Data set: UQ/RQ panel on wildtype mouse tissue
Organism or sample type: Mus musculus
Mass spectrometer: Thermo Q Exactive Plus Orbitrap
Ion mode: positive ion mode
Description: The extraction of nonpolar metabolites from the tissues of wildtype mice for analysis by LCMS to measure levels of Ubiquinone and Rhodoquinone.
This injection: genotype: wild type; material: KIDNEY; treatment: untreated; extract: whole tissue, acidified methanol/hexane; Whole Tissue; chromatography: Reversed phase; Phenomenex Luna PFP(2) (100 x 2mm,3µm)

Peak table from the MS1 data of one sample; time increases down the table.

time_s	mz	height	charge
375	710.506	1.8e4	-
375	793.576	1.6e4	-
376	912.742	2.7e4	-
376	605.417	1.9e4	-
376	936.685	2.8e4	-
376	885.691	2.6e4	-
377	961.696	4.4e4	1
377	650.430	2.0e4	-
377	619.430	1.7e4	-
377	633.455	1.7e4	-
378	676.450	2.0e4	-
378	835.571	2.0e4	1
378	647.475	1.7e4	-
378	700.557	1.7e4	-
378	693.470	1.6e4	-
378	988.710	1.5e4	-
379	881.775	5.0e4	1
379	767.536	1.7e4	-
379	938.726	2.6e4	-
379	767.531	2.1e4	-
379	753.506	1.9e4	-
379	639.412	1.8e4	-
380	871.725	3.9e4	-
380	621.432	3.4e4	-
380	876.803	2.7e4	-
380	649.437	2.6e4	-
381	928.817	2.5e4	-
381	669.423	2.7e4	-
381	686.406	2.2e4	-
381	844.675	2.2e4	-
381	704.517	2.0e4	-
381	628.605	2.0e4	-
381	633.639	1.7e4	-
382	617.468	1.6e4	-
383	685.391	5.4e4	-
383	732.557	2.6e4	-
383	645.506	2.0e4	-
383	672.529	3.9e4	-
383	625.399	3.8e4	-
383	883.672	3.7e4	-
383	913.716	3.7e4	-
383	854.734	3.1e4	-
383	816.660	2.9e4	-
383	723.508	2.9e4	1
383	702.534	2.7e4	1
383	605.418	2.4e4	-
383	650.439	2.1e4	-
383	792.590	1.8e4	-
384	658.511	3.0e4	-
384	810.551	2.7e4	-
384	751.530	1.7e4	-
384	774.582	1.7e4	-
384	624.594	1.7e4	-
385	794.731	5.2e4	1
386	815.659	4.7e4	-
386	799.690	4.7e4	1
386	823.748	1.9e4	-
386	886.706	1.6e4	1
386	683.434	1.6e4	-
386	883.666	3.1e4	-
386	938.709	2.7e4	-
386	866.687	2.1e4	-
386	661.504	2.1e4	2
387	944.735	2.2e4	-
388	608.619	1.9e4	-
388	811.574	1.8e4	-
388	910.684	3.9e4	-
388	710.512	2.1e4	-
388	788.627	2.1e4	-
388	796.527	2.0e4	-
389	907.666	4.1e4	-
389	738.529	1.8e4	-
391	738.516	1.9e4	-
391	987.712	2.4e4	-
391	932.759	2.0e4	-
391	989.716	1.8e4	-
391	727.460	1.7e4	1
391	792.595	1.7e4	-
392	943.714	3.7e4	1
392	750.524	2.3e4	-
392	642.367	2.3e4	-
392	652.631	2.0e4	-
392	610.187	2.0e4	-
392	863.626	1.6e4	-
392	889.655	1.5e4	-
392	685.416	4.5e4	1
392	664.623	4.0e4	-
392	701.412	3.9e4	-
392	884.683	3.4e4	-
392	885.695	3.3e4	-
392	616.588	2.6e4	-
392	939.725	2.5e4	-
392	871.732	2.5e4	-
392	938.725	2.2e4	-
393	621.433	3.0e4	1
393	963.695	1.9e4	-
393	988.714	1.8e4	-
393	744.580	1.7e4	-
393	982.789	1.6e4	-
393	609.601	1.5e4	-
